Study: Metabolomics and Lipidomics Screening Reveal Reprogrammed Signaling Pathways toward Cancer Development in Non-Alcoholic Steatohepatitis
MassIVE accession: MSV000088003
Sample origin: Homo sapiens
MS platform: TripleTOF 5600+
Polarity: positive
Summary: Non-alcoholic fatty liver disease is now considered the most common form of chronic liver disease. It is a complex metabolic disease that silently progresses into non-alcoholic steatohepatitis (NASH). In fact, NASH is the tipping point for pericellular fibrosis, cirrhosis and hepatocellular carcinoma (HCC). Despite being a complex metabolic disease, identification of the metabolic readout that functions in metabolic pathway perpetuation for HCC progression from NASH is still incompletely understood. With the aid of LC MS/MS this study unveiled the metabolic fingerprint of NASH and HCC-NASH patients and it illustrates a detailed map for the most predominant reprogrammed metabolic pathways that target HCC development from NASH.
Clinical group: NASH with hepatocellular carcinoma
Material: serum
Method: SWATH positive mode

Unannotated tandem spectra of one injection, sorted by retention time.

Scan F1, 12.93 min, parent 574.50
pk 267.119 9
pk 282.111 9
pk 285.125 57
pk 286.129 20
pk 287.139 32
pk 297.130 9
pk 299.141 86
pk 300.144 20
pk 355.257 9
pk 509.230 11
pk 550.248 16
pk 553.249 10
pk 560.218 11
pk 561.476 9
pk 566.302 10
pk 568.243 100
pk 569.249 50
pk 570.262 22

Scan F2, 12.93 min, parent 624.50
pk 299.138 100
pk 300.142 20
pk 355.069 62
pk 356.070 29
pk 357.066 20
pk 381.317 19
pk 414.296 17
pk 427.145 18
pk 605.274 29
pk 607.261 20
pk 609.339 20
pk 610.176 72
pk 611.186 37
pk 612.185 40
pk 613.180 19
pk 616.352 19
pk 619.281 15
pk 621.377 19

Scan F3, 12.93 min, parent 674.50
pk 299.134 73
pk 315.099 36
pk 333.127 35
pk 429.162 100
pk 430.171 26
pk 511.193 23
pk 529.203 44
pk 629.228 27
pk 631.236 29
pk 647.235 28
pk 649.249 40
pk 651.261 57
pk 657.235 32
pk 664.304 28
pk 665.245 70
pk 667.358 39
pk 671.217 43
pk 672.214 26

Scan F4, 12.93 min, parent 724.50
pk 70.064 17
pk 86.094 20
pk 120.079 38
pk 129.102 23
pk 130.064 18
pk 159.090 33
pk 311.013 17
pk 499.105 50
pk 515.107 22
pk 703.198 74
pk 704.201 20
pk 705.229 22
pk 705.312 18
pk 714.306 17
pk 719.226 100
pk 720.219 46
pk 721.218 91
pk 722.211 30

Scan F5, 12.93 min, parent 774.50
pk 70.064 46
pk 86.095 69
pk 120.079 100
pk 129.100 72
pk 130.060 33
pk 136.074 29
pk 159.090 100
pk 217.079 36
pk 719.386 30
pk 755.388 30
pk 761.411 29
pk 762.904 57
pk 763.392 78
pk 763.903 35
pk 764.399 43
pk 764.938 30
pk 765.391 37
pk 772.431 35

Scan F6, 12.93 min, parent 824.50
pk 70.065 44
pk 86.097 79
pk 120.081 100
pk 129.102 68
pk 130.059 36
pk 159.092 91
pk 217.082 46
pk 762.895 54
pk 763.401 37
pk 804.416 37
pk 804.924 37
pk 805.082 41
pk 805.577 50
pk 806.679 66
pk 806.846 63
pk 808.024 41
pk 808.964 39
pk 810.764 38

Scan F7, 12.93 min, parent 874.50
pk 86.095 49
pk 120.078 68
pk 129.101 66
pk 159.090 54
pk 853.923 41
pk 854.365 56
pk 854.448 49
pk 855.583 100
pk 855.738 40
pk 856.728 76
pk 857.941 53
pk 858.152 67
pk 858.448 39
pk 859.456 62
pk 861.679 38
pk 863.751 40
pk 863.978 41
pk 864.236 43

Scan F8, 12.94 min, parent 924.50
pk 907.936 40
pk 908.188 33
pk 909.280 59
pk 909.408 80
pk 909.521 73
pk 910.061 35
pk 910.192 32
pk 910.672 98
pk 910.836 100
pk 911.444 47
pk 911.676 32
pk 911.949 38
pk 912.085 65
pk 912.216 44
pk 912.845 55
pk 913.242 37
pk 913.461 55
pk 914.698 33

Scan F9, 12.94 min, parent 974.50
pk 969.197 22
pk 970.193 16
pk 970.396 20
pk 970.518 19
pk 970.630 70
pk 970.787 24
pk 971.370 35
pk 971.555 32
pk 971.875 52
pk 972.024 45
pk 972.154 100
pk 972.344 17
pk 972.467 19
pk 972.735 16
pk 972.840 24

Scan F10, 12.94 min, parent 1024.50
pk 1005.163 37
pk 1005.367 25
pk 1005.989 26
pk 1006.676 83
pk 1006.847 42
pk 1007.509 29
pk 1007.588 28
pk 1007.950 29
pk 1008.080 40
pk 1008.244 73
pk 1008.952 39
pk 1009.577 67
pk 1009.780 84
pk 1010.439 37
pk 1010.607 27
pk 1011.123 100
pk 1012.594 25
pk 1012.732 26

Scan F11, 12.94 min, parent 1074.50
pk 1051.409 87
pk 1051.832 84
pk 1053.833 74
pk 1054.457 100
pk 1055.439 77

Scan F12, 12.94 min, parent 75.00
pk 53.003 12
pk 53.039 8
pk 54.005 2
pk 55.055 4
pk 58.068 6
pk 59.049 100
pk 60.051 6
pk 60.077 6
pk 61.029 3
pk 61.038 12
pk 65.038 3
pk 67.047 5
pk 69.046 10
pk 70.064 3
pk 73.068 2

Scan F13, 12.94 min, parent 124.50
pk 55.055 12
pk 58.065 46
pk 59.050 65
pk 59.073 17
pk 65.039 44
pk 72.082 23
pk 73.065 28
pk 77.039 29
pk 79.053 15
pk 81.034 16
pk 84.959 21
pk 105.068 13
pk 108.083 14
pk 114.091 29
pk 118.087 100
pk 120.072 20
pk 121.028 21
pk 122.099 25

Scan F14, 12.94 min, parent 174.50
pk 77.038 59
pk 81.032 41
pk 81.067 60
pk 93.064 53
pk 99.042 44
pk 105.032 63
pk 107.074 88
pk 112.894 42
pk 119.082 34
pk 121.024 34
pk 127.037 82
pk 130.065 82
pk 131.078 56
pk 135.042 79
pk 135.111 33
pk 149.021 100
pk 163.037 54
pk 170.096 64

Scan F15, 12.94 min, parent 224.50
pk 77.039 19
pk 93.071 19
pk 105.032 40
pk 127.037 29
pk 131.083 29
pk 137.090 23
pk 145.100 27
pk 149.023 80
pk 159.064 23
pk 163.076 68
pk 165.051 20
pk 181.086 97
pk 183.100 23
pk 193.162 19
pk 205.159 100
pk 210.184 27
pk 211.167 21
pk 220.179 34

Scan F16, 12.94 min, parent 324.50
pk 85.028 49
pk 112.894 8
pk 133.086 9
pk 145.101 7
pk 210.095 6
pk 213.109 6
pk 240.092 8
pk 257.175 11
pk 265.116 8
pk 269.175 19
pk 296.136 14
pk 313.277 6
pk 314.147 28
pk 315.146 14
pk 316.248 100
pk 317.255 15
pk 319.148 7
pk 320.294 13

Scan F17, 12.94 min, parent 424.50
pk 112.894 59
pk 114.892 30
pk 149.022 53
pk 185.120 55
pk 207.034 45
pk 300.160 42
pk 341.250 100
pk 342.248 30
pk 355.264 36
pk 359.258 55
pk 377.278 45
pk 397.242 32
pk 402.234 36
pk 412.315 37
pk 413.272 32
pk 414.306 51
pk 415.308 33
pk 417.252 55

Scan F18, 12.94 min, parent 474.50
pk 147.066 35
pk 341.011 100
pk 342.020 36
pk 343.021 37
pk 369.126 24
pk 414.299 28
pk 429.089 83
pk 445.114 69
pk 446.120 58
pk 453.226 35
pk 454.287 26
pk 455.285 35
pk 461.241 30
pk 463.268 34
pk 464.287 66
pk 467.187 32
pk 470.259 24
pk 472.190 24

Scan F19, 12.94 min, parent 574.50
pk 282.110 7
pk 285.121 50
pk 286.124 10
pk 287.135 20
pk 297.121 7
pk 299.136 59
pk 300.141 12
pk 301.154 10
pk 373.269 9
pk 495.226 8
pk 550.250 12
pk 551.233 8
pk 561.235 6
pk 567.272 11
pk 568.244 100
pk 569.244 46
pk 570.257 12
pk 572.246 7

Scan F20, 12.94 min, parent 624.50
pk 299.138 100
pk 300.138 19
pk 355.069 67
pk 356.072 35
pk 357.070 21
pk 381.313 21
pk 414.305 21
pk 427.142 22
pk 429.172 21
pk 601.203 30
pk 605.261 29
pk 607.248 33
pk 610.178 94
pk 611.186 56
pk 612.180 30
pk 613.178 27
pk 613.322 20
pk 617.260 23

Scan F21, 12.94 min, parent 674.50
pk 299.137 78
pk 315.112 49
pk 429.166 100
pk 430.172 27
pk 511.199 35
pk 529.203 45
pk 530.213 27
pk 547.222 24
pk 629.226 45
pk 647.237 35
pk 649.253 44
pk 651.266 51
pk 657.242 33
pk 665.244 38
pk 666.248 32
pk 667.341 59
pk 671.207 46
pk 672.215 26

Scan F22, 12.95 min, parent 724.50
pk 70.065 20
pk 86.097 28
pk 120.081 36
pk 129.101 29
pk 159.091 38
pk 499.111 38
pk 515.102 28
pk 517.131 20
pk 532.243 19
pk 701.231 30
pk 703.195 97
pk 704.205 45
pk 705.232 20
pk 709.345 19
pk 719.227 100
pk 720.228 33
pk 721.215 86
pk 722.210 29

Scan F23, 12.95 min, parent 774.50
pk 70.064 39
pk 86.096 62
pk 120.080 96
pk 129.100 73
pk 159.090 100
pk 217.081 29
pk 674.867 30
pk 683.868 28
pk 704.385 27
pk 719.372 34
pk 759.236 29
pk 760.245 30
pk 762.404 36
pk 762.904 61
pk 763.397 89
pk 763.898 44
pk 764.415 30
pk 767.428 32

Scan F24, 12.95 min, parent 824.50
pk 70.065 41
pk 86.097 64
pk 120.081 87
pk 129.102 75
pk 159.092 100
pk 719.386 32
pk 762.893 43
pk 763.411 44
pk 804.495 39
pk 805.587 44
pk 806.411 33
pk 806.702 33
pk 806.791 38
pk 807.436 38
pk 807.910 40
pk 808.009 32
pk 809.157 33
pk 811.429 43

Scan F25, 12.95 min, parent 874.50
pk 86.095 34
pk 120.079 46
pk 129.101 45
pk 159.090 39
pk 853.053 43
pk 853.173 45
pk 854.308 42
pk 854.457 39
pk 855.541 100
pk 856.684 33
pk 856.813 70
pk 857.468 50
pk 858.019 77
pk 858.193 35
pk 859.173 47
pk 859.474 37
pk 860.487 42
pk 864.491 33

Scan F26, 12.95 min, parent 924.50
pk 907.949 38
pk 908.058 65
pk 909.250 53
pk 909.370 89
pk 909.497 48
pk 910.192 31
pk 910.639 81
pk 910.799 73
pk 911.969 90
pk 912.071 37
pk 912.199 54
pk 912.489 33
pk 913.208 40
pk 913.342 36
pk 913.457 93
pk 914.549 100
pk 915.951 63
pk 917.447 32

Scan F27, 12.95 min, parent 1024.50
pk 1005.218 100
pk 1006.632 80
pk 1006.805 86
pk 1007.540 40
pk 1007.723 40
pk 1007.993 47
pk 1008.128 64
pk 1008.228 45
pk 1008.329 44
pk 1008.986 66
pk 1009.206 35
pk 1009.589 94
pk 1009.724 76
pk 1010.433 54
pk 1011.161 96
pk 1011.311 58
pk 1012.504 66
pk 1013.946 38

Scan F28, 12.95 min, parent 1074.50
pk 1051.531 100
pk 1051.742 75
pk 1052.204 94
pk 1052.549 61
pk 1053.284 52
pk 1054.814 53

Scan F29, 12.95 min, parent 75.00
pk 53.000 10
pk 53.038 8
pk 56.049 5
pk 59.048 100
pk 60.077 3
pk 61.026 15
pk 61.039 3
pk 65.040 4
pk 69.043 15

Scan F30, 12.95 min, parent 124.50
pk 58.064 25
pk 59.049 54
pk 65.037 14
pk 72.081 9
pk 73.065 33
pk 79.053 12
pk 81.031 16
pk 81.069 12
pk 91.052 9
pk 99.043 13
pk 108.085 26
pk 109.006 10
pk 109.075 16
pk 114.090 21
pk 118.085 100
pk 119.084 11
pk 121.027 13
pk 122.093 22
